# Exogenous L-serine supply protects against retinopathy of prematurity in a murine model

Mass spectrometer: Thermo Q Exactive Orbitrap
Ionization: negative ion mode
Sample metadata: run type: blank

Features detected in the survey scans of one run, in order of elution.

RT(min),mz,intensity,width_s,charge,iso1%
6.61,121.0029,9.9e3,68,-,-
6.61,102.0085,9.7e3,11,-,-
6.61,109.0030,8.5e3,15,-,-
6.61,267.2320,8.3e3,16,-,-
6.61,132.0826,7.4e3,19,-,-
6.61,86.0316,7.0e3,14,-,-
6.63,94.9959,3.9e4,34,-,-
6.63,253.1196,1.4e4,103,-,-
6.63,69.9001,6.7e3,14,-,-
6.68,152.0009,9.7e3,14,-,-
6.70,74.0235,9.1e3,12,-,-
6.74,73.0282,2.6e4,19,-,-
6.74,175.0418,7.1e3,13,-,-
6.74,309.1520,6.5e3,117,-,-
6.76,499.1484,2.4e4,16,-,-
6.76,227.0926,1.0e4,30,-,-
6.76,293.1784,9.7e3,9,-,-
6.76,164.0339,9.4e3,27,-,-
6.76,294.1099,9.4e3,32,-,-
6.76,332.8831,9.3e3,108,-,-
6.76,103.0289,8.7e3,9,-,-
6.76,135.0186,8.3e3,9,-,-
6.76,115.0387,8.0e3,20,-,-
6.76,905.8885,7.9e3,11,-,-
6.76,573.9068,7.4e3,7,-,-
6.79,133.9903,3.6e4,342,-,-
6.79,327.1791,2.6e4,143,-,-
6.79,95.0603,1.7e4,54,-,-
6.79,119.0389,1.5e4,98,-,-
6.79,76.9809,1.3e4,164,-,-
6.79,244.1192,1.0e4,31,-,-
6.79,226.0915,9.8e3,13,-,-
6.79,134.0088,8.6e3,42,-,-
6.79,337.1834,8.2e3,23,-,-
6.79,132.0310,8.1e3,21,-,-
6.79,353.8642,7.6e3,35,-,-
6.79,277.1434,6.8e3,19,-,-
6.81,105.0319,8.2e3,24,-,-
6.81,273.1096,6.9e3,11,-,-
6.88,94.9627,3.8e4,19,-,-
6.88,107.0150,2.6e4,44,-,-
6.88,118.9921,1.4e4,44,-,-
6.88,76.9566,1.1e4,45,-,-
6.88,83.0102,7.2e3,43,-,-
6.90,103.0388,1.3e4,95,-,-
6.90,323.1676,9.3e3,54,-,-
6.90,249.0883,8.6e3,23,-,-
6.90,236.0931,7.4e3,20,-,-
6.92,513.1641,1.7e4,48,-,-
6.92,234.9312,1.5e4,81,-,-
6.92,335.9013,6.9e3,35,-,-
6.94,299.1478,1.4e4,43,-,-
6.94,311.9007,1.4e4,138,-,-
6.94,285.2700,1.1e4,80,-,-
6.94,311.2946,8.7e3,32,-,-
6.94,272.8824,8.2e3,13,-,-
6.94,121.0199,7.7e3,21,-,-
6.94,134.8648,7.2e3,17,-,-
6.94,183.0298,7.1e3,15,-,-
6.96,183.0103,9.6e3,87,-,-
6.96,188.9380,8.7e3,23,-,-
6.96,215.1276,7.8e3,24,-,-
6.99,107.0153,2.2e4,9,-,-
6.99,118.9926,1.1e4,13,-,-
6.99,126.0659,8.7e3,15,-,-
6.99,190.0609,8.2e3,42,-,-
7.01,78.3652,1.2e4,40,-,-
7.01,144.0189,8.2e3,27,-,-
7.01,185.0568,8.0e3,5,-,-
7.01,157.2741,7.3e3,121,-,-
7.03,89.0079,7.2e3,12,-,-
7.05,115.0500,9.7e3,57,-,-
7.05,69.8994,8.5e3,48,-,-
7.05,254.1038,8.2e3,9,-,-
7.05,78.3653,7.7e3,16,-,-
7.05,314.8725,7.0e3,17,-,-
7.08,96.0079,3.3e4,5,-,-
7.08,72.9919,2.7e4,9,-,-
7.08,94.0035,1.1e4,13,-,-
7.08,149.0341,7.4e3,9,-,-
7.08,173.0649,6.9e3,15,-,-
7.10,270.8796,8.8e3,57,-,-
7.10,197.9964,7.8e3,29,-,-
7.10,293.1783,7.3e3,16,-,-
7.12,205.8312,1.9e4,36,-,-
7.12,101.0052,1.2e4,75,-,-
7.12,327.1898,1.1e4,48,-,-
7.12,84.4649,9.3e3,12,-,-
7.12,102.0548,7.1e3,21,-,-
7.12,126.0547,6.9e3,53,-,-
7.12,337.1837,6.5e3,7,-,-
7.14,186.0408,9.0e3,32,-,-
7.14,88.4674,7.8e3,7,-,-
7.14,110.0710,7.4e3,20,-,-
7.14,162.0408,7.1e3,15,-,-
7.14,228.0993,6.4e3,25,-,-
7.16,471.1169,1.2e4,69,-,-
7.16,96.0316,1.1e4,48,-,-
7.16,210.9304,8.4e3,51,-,-
7.19,94.9627,3.8e4,21,-,-
7.19,217.8346,1.3e4,52,-,-
7.21,86.0316,1.0e4,11,-,-
7.25,165.0405,7.6e3,13,-,-
7.30,94.9622,3.6e4,13,-,-
7.30,321.1000,8.5e3,9,-,-
7.30,93.0275,6.4e3,21,-,-
7.32,164.0703,2.5e4,17,-,-
7.32,304.9269,8.7e3,44,-,-
7.32,207.8286,6.8e3,23,-,-
7.34,76.9810,1.0e4,29,-,-
7.34,154.9808,7.9e3,51,-,-
7.37,94.9961,3.7e4,11,-,-
7.37,107.0549,2.3e4,22,-,-
7.37,76.9812,8.2e3,23,-,-
7.37,178.0802,7.5e3,47,-,-
7.37,296.1255,6.7e3,31,-,-
7.39,188.0200,8.1e3,78,-,-
7.39,232.8947,7.8e3,45,-,-
7.39,254.1037,7.0e3,9,-,-
7.39,197.9964,6.7e3,15,-,-
7.39,342.9969,6.7e3,20,-,-
7.39,149.0342,6.5e3,16,-,-
7.41,147.0298,1.9e4,16,-,-
7.41,84.4643,1.2e4,55,-,-
7.41,313.1744,9.1e3,110,-,-
7.41,78.3651,8.9e3,52,-,-
7.41,108.0442,8.2e3,80,-,-
7.41,244.1192,7.4e3,22,-,-
7.41,231.0875,6.7e3,20,-,-
7.43,185.0553,3.5e4,20,-,-
7.43,249.0883,7.7e3,18,-,-
7.43,95.9844,7.3e3,20,-,-
7.43,83.0102,7.1e3,20,-,-
7.43,203.0674,6.8e3,13,-,-
7.43,110.0710,6.5e3,7,-,-
7.46,94.9627,3.7e4,22,-,-
7.46,109.0506,8.7e3,22,-,-
7.46,256.0942,8.6e3,35,-,-
7.48,107.0153,2.1e4,24,-,-
7.48,107.0554,2.0e4,12,-,-
7.48,121.0281,1.6e4,69,-,-
7.48,276.0994,1.0e4,15,-,-
7.48,78.3646,1.0e4,18,-,-
7.48,84.4641,9.9e3,33,-,-
7.48,173.0649,8.8e3,20,-,-
7.48,259.0939,8.5e3,36,-,-
7.48,135.0186,8.3e3,14,-,-
7.48,160.0866,7.2e3,11,-,-
7.48,124.0584,7.2e3,34,-,-
7.48,93.0275,7.0e3,12,-,-
7.50,139.0057,2.1e4,166,-,-
7.50,141.0192,9.0e3,19,-,-
7.50,114.0184,6.4e3,29,-,-
7.52,153.0291,7.8e3,29,-,-
7.52,111.0380,7.4e3,20,-,-
7.52,241.1196,7.0e3,35,-,-
7.55,88.4666,8.4e3,60,-,-
7.55,121.0030,8.1e3,76,-,-
7.55,135.0379,7.9e3,18,-,-
7.55,69.8996,6.7e3,91,-,-
7.57,144.0288,7.6e3,11,-,-
7.57,76.9569,7.0e3,12,-,-
7.59,135.0663,3.1e4,53,-,-
7.59,199.0976,8.2e3,15,-,-
7.64,201.1119,1.5e4,18,-,-
7.66,170.9955,1.4e4,11,-,-
7.70,150.0159,1.3e4,12,-,-
7.70,134.8648,9.7e3,7,-,-
7.70,347.5439,7.4e3,8,-,-
7.70,115.9383,6.7e3,37,-,-
7.73,301.9996,2.6e4,14,-,-
7.73,187.1074,1.7e4,164,-,-
7.73,198.9790,1.6e4,14,-,-
7.73,84.4646,7.2e3,17,-,-
7.75,327.1900,9.0e3,52,-,-
7.75,154.9891,6.9e3,12,-,-
7.75,337.8970,6.6e3,29,-,-
7.77,207.8287,8.5e3,49,-,-
7.77,289.0545,7.0e3,11,-,-
7.80,106.0199,4.4e4,19,-,-
7.80,80.9156,2.5e4,11,-,-
7.80,268.0759,1.0e4,18,-,-
7.80,119.0349,9.4e3,38,-,-
7.82,169.8483,2.0e4,8,-,-
7.82,78.9177,1.8e4,10,-,-
7.82,214.0916,7.8e3,28,-,-
7.82,171.8464,7.0e3,7,-,-
7.82,249.0884,6.6e3,11,-,-
7.84,167.8501,1.2e4,11,-,-
7.84,178.8142,9.9e3,8,-,-
7.84,347.0427,9.8e3,26,-,-
7.87,118.9921,1.4e4,49,-,-
7.87,132.0190,7.7e3,15,-,-
7.87,96.0442,7.6e3,17,-,-
7.89,121.0282,1.8e4,23,-,-
7.89,121.0199,7.3e3,127,-,-
7.91,152.0009,7.5e3,11,-,-
7.91,144.0427,7.3e3,26,-,-
7.91,203.0561,6.9e3,29,-,-
7.91,136.9900,6.5e3,72,-,-
7.94,107.0554,1.3e4,36,-,-
7.94,78.3648,8.4e3,22,-,-
7.94,226.1086,6.7e3,14,-,-
7.94,88.4662,6.6e3,21,-,-
7.96,127.0751,4.3e4,14,-,-
7.96,179.0336,3.5e4,11,-,-
7.96,176.9279,1.8e4,119,-,-
7.96,265.1470,1.7e4,168,-,-
7.96,323.1676,8.0e3,60,-,-
7.96,341.2054,7.9e3,46,-,-
7.98,94.9625,3.7e4,19,-,-
7.98,135.0438,1.2e4,15,-,-
7.98,76.9565,1.0e4,101,-,-
7.98,172.0689,9.1e3,10,-,-
7.98,175.0234,8.5e3,48,-,-
7.98,197.9964,8.4e3,41,-,-
7.98,270.1100,6.8e3,56,-,-
8.03,141.0193,6.8e3,29,-,-
8.03,358.8794,6.6e3,47,-,-
8.05,130.0860,1.8e4,18,-,-
8.05,151.0247,1.6e4,11,-,-
8.05,198.8637,1.3e4,63,-,-
8.05,304.9269,9.5e3,71,-,-
8.05,205.0525,7.2e3,12,-,-
8.05,176.0928,6.9e3,11,-,-
8.07,107.0547,1.6e4,24,-,-
8.07,172.9971,1.5e4,14,-,-
8.07,119.0395,1.3e4,33,-,-
8.07,78.3647,7.4e3,116,-,-
8.10,106.0592,3.8e4,11,-,-
8.10,94.9958,3.7e4,12,-,-
8.10,137.9853,1.8e4,8,-,-
8.10,238.0835,7.6e3,23,-,-
8.10,226.9494,7.1e3,62,-,-
8.12,84.4627,7.3e3,67,-,-
8.12,316.8770,6.7e3,30,-,-
8.19,106.0202,2.8e4,20,-,-
8.19,132.8665,2.3e4,44,-,-
8.19,172.9161,1.6e4,16,-,-
8.19,154.9117,8.2e3,16,-,-
8.19,172.0696,7.9e3,56,-,-
8.19,95.9844,7.0e3,53,-,-
8.21,256.9601,3.0e4,134,-,-
8.21,203.8331,2.8e4,55,-,-
8.21,334.9374,1.4e4,156,-,-
8.21,197.9659,6.9e3,27,-,-
8.23,221.0295,2.9e4,119,-,-
8.23,205.8313,2.6e4,53,1,22
8.23,197.9926,2.3e4,119,-,-
8.23,293.8901,2.0e4,113,-,-
8.23,283.0301,1.2e4,115,-,-
8.23,342.9968,7.8e3,14,-,-
8.23,137.9391,7.0e3,23,-,-
8.25,199.0364,2.6e4,12,-,-
8.25,114.9004,7.7e3,48,-,-
8.25,257.2388,7.2e3,33,-,-
8.25,115.0387,7.0e3,20,-,-
8.28,120.0190,3.9e4,73,-,-
8.28,121.0281,1.5e4,11,-,-
8.30,76.9568,8.3e3,16,-,-
8.30,238.8997,6.6e3,37,-,-
8.32,207.0287,7.5e3,11,-,-
8.35,191.0184,2.9e4,16,-,-
8.35,172.9152,1.8e4,48,-,-
8.35,107.0152,1.3e4,20,-,-
8.35,154.9110,8.8e3,121,-,-
8.35,88.4667,7.1e3,38,-,-
8.35,232.8946,6.8e3,35,-,-
8.37,175.0419,7.4e3,57,-,-
8.39,186.1122,1.2e4,18,-,-
8.39,156.9502,9.6e3,59,-,-
8.39,225.0635,8.8e3,15,-,-
8.41,109.0030,6.9e3,22,-,-
8.44,94.9958,3.4e4,7,-,-
8.44,106.0591,2.9e4,8,-,-
8.44,216.8290,8.9e3,10,-,-
8.46,121.0281,1.9e4,14,-,-
8.46,134.8648,6.4e3,23,-,-
8.48,216.9205,8.0e3,25,-,-
8.50,84.4626,8.2e3,20,-,-
8.50,192.0765,7.8e3,35,-,-
8.53,109.9406,3.2e4,5,-,-
8.53,204.0878,2.1e4,51,-,-
8.53,117.0193,1.7e4,23,-,-
8.53,147.0299,1.5e4,45,-,-
8.53,183.0103,8.3e3,14,-,-
8.53,146.0459,7.9e3,61,-,-
8.53,78.3653,7.8e3,29,-,-
8.53,186.0660,7.8e3,12,-,-
8.53,176.0452,7.6e3,48,-,-
8.53,181.0506,7.5e3,32,-,-
8.53,123.0299,7.4e3,56,-,-
8.53,227.0675,7.1e3,22,-,-
8.53,203.0561,6.6e3,30,-,-
8.55,150.0407,2.0e4,15,-,-
8.55,370.8678,1.4e4,113,-,-
8.55,293.1785,6.8e3,15,-,-
8.57,94.9963,3.7e4,49,-,-
8.57,139.9367,3.4e4,12,-,-
8.57,215.8365,3.4e4,71,-,-
8.57,200.9106,3.1e4,11,-,-
8.57,71.0126,2.5e4,10,-,-
8.57,226.8749,2.4e4,11,-,-
8.57,226.8720,2.0e4,11,-,-
8.57,313.8096,1.2e4,12,-,-
8.57,335.9012,8.0e3,56,-,-
8.59,203.8677,2.9e4,16,-,-
8.59,205.8659,2.6e4,15,-,-
8.59,186.9320,2.5e4,11,-,-
8.59,106.0204,2.3e4,10,-,-
8.59,202.9060,1.3e4,12,-,-
8.59,118.9927,1.1e4,21,-,-
8.59,105.0181,1.1e4,15,-,-
8.59,141.9363,6.7e3,8,-,-
8.62,111.9362,2.0e4,12,-,-
8.62,228.8702,1.4e4,10,-,-
8.62,133.0128,1.4e4,15,-,-
8.62,138.9398,1.0e4,16,-,-
8.64,94.9624,3.5e4,11,-,-
8.64,224.9293,9.1e3,11,-,-
8.64,135.9149,7.7e3,11,-,-
8.66,94.9629,3.1e4,10,-,-
8.66,167.0197,2.1e4,11,-,-
8.66,148.0424,1.6e4,11,-,-
8.66,172.9162,1.5e4,12,-,-
8.66,107.0153,9.6e3,21,-,-
8.66,76.9813,6.4e3,10,-,-
8.73,204.9335,6.8e3,21,-,-
8.75,149.0455,3.4e4,42,-,-
8.75,94.0395,6.7e3,6,-,-
8.78,137.0343,3.3e4,14,-,-
8.78,221.7994,2.8e4,21,-,-
8.78,173.0820,2.4e4,25,-,-
8.78,364.8882,1.6e4,14,-,-
8.78,328.9578,8.7e3,12,-,-
8.80,92.9268,3.1e4,8,-,-
8.80,241.0294,2.1e4,10,-,-
8.80,93.0446,2.0e4,11,-,-
8.80,225.7946,1.8e4,18,-,-
8.80,287.9106,1.7e4,12,-,-
8.80,220.9698,1.7e4,12,-,-
8.80,268.9005,1.2e4,12,-,-
8.80,312.9075,8.0e3,7,-,-
8.80,130.9560,7.6e3,8,-,-
8.80,321.0038,6.3e3,12,-,-
8.82,173.8277,3.6e4,11,-,-
8.82,252.9775,3.5e4,11,-,-
8.82,223.7972,3.0e4,19,-,-
8.82,94.9239,1.8e4,8,-,-
8.82,230.9154,1.4e4,10,-,-
8.82,319.0068,1.4e4,14,-,-
8.82,251.9801,9.2e3,10,-,-
8.82,280.9369,7.6e3,7,-,-
8.82,173.0028,7.2e3,10,-,-
8.82,270.8976,6.6e3,8,-,-
8.82,361.0538,6.5e3,10,-,-
8.85,121.0281,1.8e4,22,-,-
8.85,138.8587,1.5e4,12,-,-
8.85,212.9272,1.4e4,11,-,-
8.85,224.8023,1.4e4,25,-,-
8.85,293.0276,1.3e4,11,-,-
8.85,243.0264,1.1e4,11,-,-
8.85,193.0129,1.0e4,17,-,-
8.85,366.8854,7.6e3,12,-,-
8.85,232.9125,6.9e3,8,-,-
8.87,117.0193,1.8e4,33,-,-
8.87,289.9077,7.9e3,11,-,-
8.89,119.0397,1.0e4,8,-,-
8.92,203.0927,1.4e4,15,-,-
8.92,216.9204,7.9e3,21,-,-
8.94,226.8002,7.1e3,31,-,-
8.96,216.8292,1.9e4,28,-,-
8.96,163.0234,1.2e4,21,-,-
8.98,172.9969,1.4e4,8,-,-
8.98,342.9968,7.5e3,132,-,-
8.98,323.1677,7.2e3,27,-,-
9.01,95.9843,7.0e3,14,-,-
9.01,257.2387,6.3e3,58,-,-
9.05,94.9958,3.6e4,36,-,-
9.05,195.9676,8.8e3,12,-,-
9.05,84.4634,8.7e3,33,-,-
9.05,122.0540,7.4e3,29,-,-
9.05,123.0662,7.4e3,28,-,-
9.05,218.0671,6.3e3,25,-,-
9.08,143.0349,1.3e4,35,-,-
9.08,215.0925,7.5e3,14,-,-
9.08,149.0536,6.8e3,49,-,-
9.08,131.0430,6.4e3,20,-,-
9.10,304.0655,2.1e4,14,-,-
9.10,216.9204,8.6e3,11,-,-
9.15,344.0579,6.4e3,10,-,-
9.17,150.0407,1.3e4,14,-,-
9.22,106.0598,1.8e4,19,-,-
9.24,121.0281,2.1e4,39,-,-
9.24,136.8618,1.1e4,22,-,-
9.24,216.9203,8.7e3,13,-,-
9.26,211.0001,2.1e4,10,-,-
9.26,95.9844,7.2e3,14,-,-
9.26,84.4647,6.6e3,13,-,-
9.29,175.0613,3.5e4,11,-,-
